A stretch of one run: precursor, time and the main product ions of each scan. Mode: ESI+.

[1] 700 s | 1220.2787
285.0282 -- 11.0
433.0693 -- 5.7
467.0974 -- 25.4
468.1000 -- 18.9
469.0968 -- 9.5
541.1185 -- 100.0
542.1212 -- 45.4
543.1185 -- 32.6
544.1193 -- 12.3
581.1119 -- 10.8
582.1198 -- 5.7
615.1389 -- 38.2
616.1431 -- 14.5
617.1381 -- 16.4
618.1353 -- 5.4
655.1316 -- 35.2
656.1352 -- 14.9
657.1367 -- 9.7
729.1495 -- 14.6
730.1549 -- 5.5
1151.2936 -- 67.5
1152.2910 -- 69.3
1153.2919 -- 64.1
1154.2906 -- 47.3
1155.2860 -- 27.1
1156.2915 -- 5.9
1157.2859 -- 5.0
1174.2705 -- 5.7

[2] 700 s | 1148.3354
149.0194 -- 4.5
223.0458 -- 10.6
225.0253 -- 9.2
239.0765 -- 12.6
281.0361 -- 9.1
284.9939 -- 9.1
297.0691 -- 3.9
299.0494 -- 22.1
300.0515 -- 8.3
341.0094 -- 10.4
355.0598 -- 100.0
356.0610 -- 36.6
357.0598 -- 22.7
358.0585 -- 6.1
359.0190 -- 36.1
360.0213 -- 9.1
361.0157 -- 8.2
371.0919 -- 46.0
372.0918 -- 20.6
373.0873 -- 11.2
415.0288 -- 5.5
429.0831 -- 38.6
430.0809 -- 13.4
431.0807 -- 10.4
445.1139 -- 18.9
446.1138 -- 6.8
447.1163 -- 4.4
503.1019 -- 6.0

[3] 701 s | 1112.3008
147.0382 -- 6.1
149.0198 -- 19.8
167.0317 -- 12.0
221.0658 -- 26.0
225.0262 -- 33.4
239.0776 -- 65.0
240.0772 -- 10.5
281.0388 -- 15.0
282.0385 -- 7.6
295.0897 -- 9.9
299.0487 -- 53.9
300.0492 -- 16.1
301.0482 -- 6.4
341.0089 -- 14.7
355.0600 -- 100.0
356.0601 -- 23.7
357.0581 -- 15.2
359.0200 -- 52.2
360.0196 -- 12.7
361.0185 -- 13.0
369.1149 -- 5.5
373.0718 -- 5.5
415.0304 -- 18.1
417.0237 -- 7.0
429.0811 -- 61.5
430.0812 -- 18.4
431.0821 -- 11.2
503.1034 -- 12.2

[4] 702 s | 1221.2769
285.0234 -- 11.6
467.0983 -- 36.0
468.0980 -- 9.8
469.0963 -- 7.4
541.1169 -- 100.0
542.1177 -- 53.8
543.1166 -- 37.3
544.1190 -- 13.4
581.1096 -- 14.3
615.1386 -- 37.4
616.1426 -- 16.7
617.1398 -- 15.5
618.1401 -- 7.5
655.1302 -- 33.0
656.1312 -- 15.4
657.1245 -- 13.4
658.1291 -- 6.4
689.1549 -- 9.5
690.1595 -- 7.4
729.1550 -- 12.2
731.1471 -- 6.0
732.1548 -- 6.1
1151.2874 -- 62.5
1152.2867 -- 68.9
1153.2917 -- 73.7
1154.2885 -- 44.6
1155.2896 -- 28.2
1156.2872 -- 9.5

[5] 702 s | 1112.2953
149.0192 -- 20.5
167.0319 -- 18.4
207.0125 -- 10.8
221.0668 -- 35.6
222.0650 -- 8.9
225.0249 -- 27.3
239.0767 -- 70.4
240.0787 -- 12.5
281.0378 -- 23.7
284.9955 -- 11.3
295.0907 -- 12.6
299.0485 -- 69.5
300.0495 -- 18.0
301.0467 -- 10.9
341.0055 -- 14.2
344.9684 -- 8.3
355.0605 -- 100.0
356.0602 -- 25.2
357.0602 -- 16.9
359.0189 -- 48.0
360.0216 -- 13.5
361.0144 -- 9.3
369.1106 -- 9.9
373.0700 -- 7.4
415.0317 -- 13.4
429.0822 -- 52.3
430.0836 -- 15.3
431.0796 -- 15.1

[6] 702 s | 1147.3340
167.0303 -- 4.2
223.0446 -- 7.6
239.0778 -- 8.3
281.0396 -- 6.6
284.9976 -- 7.8
297.0691 -- 10.8
299.0486 -- 24.9
300.0496 -- 6.2
301.0492 -- 5.3
341.0074 -- 7.1
355.0603 -- 100.0
356.0603 -- 36.9
357.0588 -- 25.8
358.0565 -- 4.3
359.0181 -- 26.8
360.0190 -- 7.2
371.0919 -- 46.1
372.0923 -- 17.1
373.0873 -- 14.2
374.0895 -- 4.3
415.0314 -- 4.7
429.0823 -- 44.4
430.0846 -- 18.9
431.0809 -- 11.7
445.1139 -- 24.1
446.1122 -- 8.2
447.1121 -- 5.6
503.1008 -- 5.0

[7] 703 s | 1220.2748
211.0012 -- 7.3
285.0264 -- 10.5
359.0451 -- 6.5
467.0967 -- 31.1
468.1000 -- 9.5
469.1004 -- 4.9
541.1190 -- 100.0
542.1191 -- 53.2
543.1171 -- 33.7
544.1221 -- 15.4
581.1161 -- 11.4
615.1381 -- 29.0
616.1401 -- 15.4
617.1418 -- 12.8
618.1403 -- 4.8
655.1320 -- 28.5
656.1296 -- 12.0
657.1271 -- 11.1
689.1635 -- 7.8
729.1589 -- 10.0
730.1553 -- 7.9
731.1556 -- 8.6
1151.2910 -- 72.8
1152.2922 -- 72.6
1153.2904 -- 61.7
1154.2867 -- 45.7
1155.2909 -- 25.0
1156.2961 -- 11.8

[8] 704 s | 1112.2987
149.0201 -- 17.3
167.0311 -- 16.8
207.0138 -- 10.8
221.0658 -- 27.9
225.0264 -- 37.4
239.0779 -- 49.9
240.0781 -- 20.7
241.0739 -- 8.1
281.0366 -- 24.0
284.9931 -- 12.4
295.0920 -- 15.7
299.0488 -- 74.2
300.0477 -- 17.1
301.0476 -- 8.0
341.0070 -- 12.2
355.0593 -- 100.0
356.0602 -- 37.3
357.0578 -- 13.9
359.0202 -- 49.2
360.0174 -- 12.9
361.0181 -- 11.7
415.0299 -- 20.7
416.0294 -- 8.2
417.0266 -- 7.5
429.0819 -- 63.7
430.0863 -- 16.5
431.0816 -- 8.0
503.1006 -- 8.0

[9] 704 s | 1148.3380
167.0323 -- 5.1
223.0450 -- 15.5
225.0258 -- 7.3
239.0772 -- 6.3
281.0380 -- 6.5
284.9966 -- 13.1
297.0713 -- 7.4
299.0500 -- 39.7
300.0496 -- 8.3
341.0110 -- 6.8
355.0606 -- 100.0
356.0611 -- 43.4
357.0604 -- 25.4
358.0584 -- 6.0
359.0193 -- 35.8
360.0192 -- 8.1
361.0167 -- 7.4
371.0914 -- 57.9
372.0919 -- 14.7
373.0855 -- 11.7
415.0323 -- 6.7
429.0820 -- 49.2
430.0829 -- 17.6
431.0830 -- 11.0
432.0842 -- 6.8
445.1130 -- 18.8
446.1180 -- 6.7
503.1060 -- 6.8

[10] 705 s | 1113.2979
149.0204 -- 19.7
167.0323 -- 13.7
221.0668 -- 28.8
225.0250 -- 34.0
239.0797 -- 67.2
240.0799 -- 18.2
241.0779 -- 8.5
281.0372 -- 20.2
284.9986 -- 11.4
295.0876 -- 12.6
299.0494 -- 76.0
300.0529 -- 19.3
301.0472 -- 10.1
341.0069 -- 15.8
355.0595 -- 100.0
356.0612 -- 29.6
357.0602 -- 21.8
359.0206 -- 43.3
360.0223 -- 11.6
361.0188 -- 16.1
373.0756 -- 7.2
415.0311 -- 20.0
416.0287 -- 10.4
429.0826 -- 45.9
430.0823 -- 23.2
431.0806 -- 14.7
503.1028 -- 9.3
504.1058 -- 6.7

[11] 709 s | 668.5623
96.0498 -- 5.7
173.0392 -- 7.8
191.0502 -- 8.0
199.0891 -- 7.2
226.9367 -- 11.0
241.1073 -- 8.6
255.1638 -- 5.4
297.1759 -- 5.6
299.2207 -- 5.1
342.1927 -- 4.5
355.0667 -- 6.5
383.3296 -- 4.5
398.2681 -- 5.3
650.5532 -- 36.6
651.5588 -- 29.5
652.5677 -- 6.5
665.4489 -- 6.2
666.4587 -- 5.2
666.7922 -- 15.3
668.5626 -- 100.0

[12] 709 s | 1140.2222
158.9403 -- 2.9
239.0786 -- 3.4
281.0400 -- 3.0
299.0470 -- 7.2
355.0597 -- 15.2
359.0217 -- 8.1
371.0927 -- 6.9
429.0764 -- 3.8
503.1020 -- 3.4
1137.2406 -- 5.6
1138.2382 -- 9.8
1140.2164 -- 100.0

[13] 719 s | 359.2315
90.9430 -- 21.4
156.9647 -- 7.9
158.9407 -- 8.2
177.0631 -- 4.4
222.9581 -- 4.6
357.1903 -- 8.6
359.2309 -- 100.0

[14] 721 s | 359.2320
77.9353 -- 4.2
90.9436 -- 18.6
156.9653 -- 7.6
158.9400 -- 7.2
226.9328 -- 6.7
359.2295 -- 100.0

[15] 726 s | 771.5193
194.9823 -- 100.0
195.9855 -- 4.2
226.9330 -- 5.0
359.0239 -- 2.3
577.5178 -- 13.8
578.5228 -- 6.1
599.4969 -- 6.1
633.4354 -- 2.2
634.4366 -- 4.7
637.4272 -- 2.2
646.4518 -- 2.8
771.5171 -- 26.4

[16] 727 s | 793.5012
176.9699 -- 3.3
194.9814 -- 4.5
198.9541 -- 50.0
216.9658 -- 10.1
226.9315 -- 3.7
327.2177 -- 3.8
355.0605 -- 2.8
402.9584 -- 1.4
489.2540 -- 3.7
511.2369 -- 4.1
512.2514 -- 1.7
515.2719 -- 1.6
537.2455 -- 2.1
577.5149 -- 4.1
578.5261 -- 4.1
603.5314 -- 1.8
646.4362 -- 1.4
658.4427 -- 6.6
659.4402 -- 2.5
660.4274 -- 1.8
660.4567 -- 3.4
662.4384 -- 3.9
664.4563 -- 2.0
719.4633 -- 1.9
737.5294 -- 2.4
790.4378 -- 1.8
791.4694 -- 2.5
793.5002 -- 100.0

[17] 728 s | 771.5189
176.9686 -- 2.1
194.9822 -- 100.0
195.9863 -- 2.1
226.9340 -- 2.0
577.5171 -- 15.2
578.5207 -- 10.1
599.5029 -- 6.4
600.5004 -- 2.3
634.4450 -- 4.0
706.4788 -- 2.1
771.5162 -- 22.8

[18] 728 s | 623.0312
142.9118 -- 5.0
269.9215 -- 4.9
289.9274 -- 4.5
331.9421 -- 9.8
334.2299 -- 3.9
351.9480 -- 6.1
373.9512 -- 4.6
391.9677 -- 3.9
393.9635 -- 15.1
413.9700 -- 10.7
415.9644 -- 14.9
455.9838 -- 14.7
457.9797 -- 4.6
475.9866 -- 18.5
476.9871 -- 4.0
477.9842 -- 30.7
540.0032 -- 86.7
541.0046 -- 8.9
558.0136 -- 24.5
620.4330 -- 9.5
621.3932 -- 9.8
623.0316 -- 100.0

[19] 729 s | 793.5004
176.9711 -- 1.3
194.9810 -- 7.0
198.9542 -- 52.0
199.9566 -- 2.0
216.9661 -- 4.8
226.9360 -- 3.2
301.2016 -- 2.5
352.7909 -- 1.8
437.1980 -- 1.8
464.2237 -- 1.2
489.2545 -- 3.7
491.2625 -- 1.2
511.2454 -- 3.7
515.2752 -- 1.8
537.2528 -- 4.0
563.4632 -- 2.2
564.4617 -- 2.0
577.5157 -- 2.8
617.5519 -- 1.4
623.3962 -- 2.4
658.4436 -- 3.8
660.4182 -- 1.9
662.4432 -- 4.6
664.4592 -- 3.1
665.4647 -- 2.7
775.4843 -- 2.4
791.4809 -- 2.3
793.5002 -- 100.0

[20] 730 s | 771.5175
194.9823 -- 100.0
195.9852 -- 3.7
226.9359 -- 2.2
489.2595 -- 2.2
577.5184 -- 15.6
578.5205 -- 6.3
599.4996 -- 5.7
600.5041 -- 3.1
632.4241 -- 2.3
634.4427 -- 3.2
771.5172 -- 19.0

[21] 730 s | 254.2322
69.0338 -- 6.0
83.0504 -- 15.7
123.0882 -- 6.7
126.0989 -- 3.7
142.1319 -- 4.7
172.0613 -- 5.6
187.0708 -- 3.6
210.2018 -- 4.1
211.1921 -- 3.9
212.1832 -- 5.8
212.2182 -- 100.0
213.2221 -- 13.6
254.2321 -- 18.1

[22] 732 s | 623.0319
200.9309 -- 9.0
216.9043 -- 4.3
226.9328 -- 8.3
269.9226 -- 4.9
289.9304 -- 4.4
290.9133 -- 4.0
331.9439 -- 10.2
333.9376 -- 4.0
351.9502 -- 8.3
373.9567 -- 4.2
393.9626 -- 20.2
413.9698 -- 16.0
415.9646 -- 11.1
455.9839 -- 13.5
457.9785 -- 4.5
475.9890 -- 15.9
477.9849 -- 33.9
478.9863 -- 4.4
540.0038 -- 97.0
541.0045 -- 11.0
558.0162 -- 31.9
620.4301 -- 8.2
621.4202 -- 6.2
623.0321 -- 100.0

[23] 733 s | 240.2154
69.0331 -- 6.2
71.0408 -- 2.4
83.0512 -- 10.7
95.0531 -- 3.9
97.0678 -- 4.3
100.0793 -- 3.3
111.0871 -- 3.4
114.0982 -- 5.1
126.1032 -- 5.9
128.1167 -- 4.5
142.0947 -- 2.6
142.1346 -- 4.9
158.0570 -- 3.0
198.2015 -- 100.0
199.0843 -- 3.8
199.2060 -- 7.6
240.2142 -- 11.2

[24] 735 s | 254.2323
69.0316 -- 4.6
83.0515 -- 6.1
86.0669 -- 2.5
95.0526 -- 4.0
100.0809 -- 3.0
115.9360 -- 4.3
123.0877 -- 2.8
128.1167 -- 2.9
148.0642 -- 2.6
156.1493 -- 3.3
170.1699 -- 2.6
197.0610 -- 2.7
210.2042 -- 5.4
212.2181 -- 100.0
213.2217 -- 19.5
254.2293 -- 14.7

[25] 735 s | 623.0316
291.9261 -- 3.7
331.9453 -- 8.9
351.9521 -- 6.4
393.9629 -- 14.8
413.9696 -- 9.8
415.9650 -- 9.6
455.9812 -- 15.9
457.9798 -- 4.7
475.9877 -- 16.8
477.9856 -- 27.2
478.9805 -- 4.0
540.0038 -- 79.2
541.0052 -- 8.3
558.0146 -- 27.8
623.0327 -- 100.0

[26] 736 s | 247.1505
83.0262 -- 4.4
107.0302 -- 11.1
117.9290 -- 2.1
124.0584 -- 100.0
125.0610 -- 7.1
135.9442 -- 4.1
145.9408 -- 2.2
148.0616 -- 32.9
165.0905 -- 10.9
206.1218 -- 2.0

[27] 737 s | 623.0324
289.9313 -- 3.8
331.9447 -- 7.1
351.9508 -- 6.9
393.9638 -- 14.6
413.9707 -- 9.2
415.9658 -- 8.9
455.9827 -- 13.3
457.9774 -- 4.3
475.9884 -- 14.0
477.9849 -- 25.6
540.0038 -- 80.1
541.0058 -- 8.1
558.0157 -- 23.3
623.0320 -- 100.0

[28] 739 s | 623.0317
289.9303 -- 4.4
331.9429 -- 11.0
351.9493 -- 6.7
373.9550 -- 3.8
393.9632 -- 17.4
413.9690 -- 11.3
415.9662 -- 10.0
455.9820 -- 13.6
457.9766 -- 4.4
475.9904 -- 17.3
477.9850 -- 30.1
540.0034 -- 85.6
541.0061 -- 10.1
558.0141 -- 23.3
623.0314 -- 100.0

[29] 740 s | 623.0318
289.9291 -- 5.1
290.9151 -- 4.2
331.9429 -- 9.0
351.9500 -- 6.7
373.9534 -- 3.9
393.9632 -- 18.7
413.9693 -- 11.8
415.9641 -- 9.9
455.9822 -- 15.7
457.9784 -- 4.4
475.9898 -- 16.5
477.9848 -- 29.9
540.0042 -- 80.7
541.0060 -- 10.5
558.0151 -- 26.6
623.0323 -- 100.0

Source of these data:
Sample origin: Rivulariaceae (cyanobacteria)
MS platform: maXis
Extract: crude extract
Method: C18 reversed phase LC-MS/MS, maXis Q-TOF, ESI
Data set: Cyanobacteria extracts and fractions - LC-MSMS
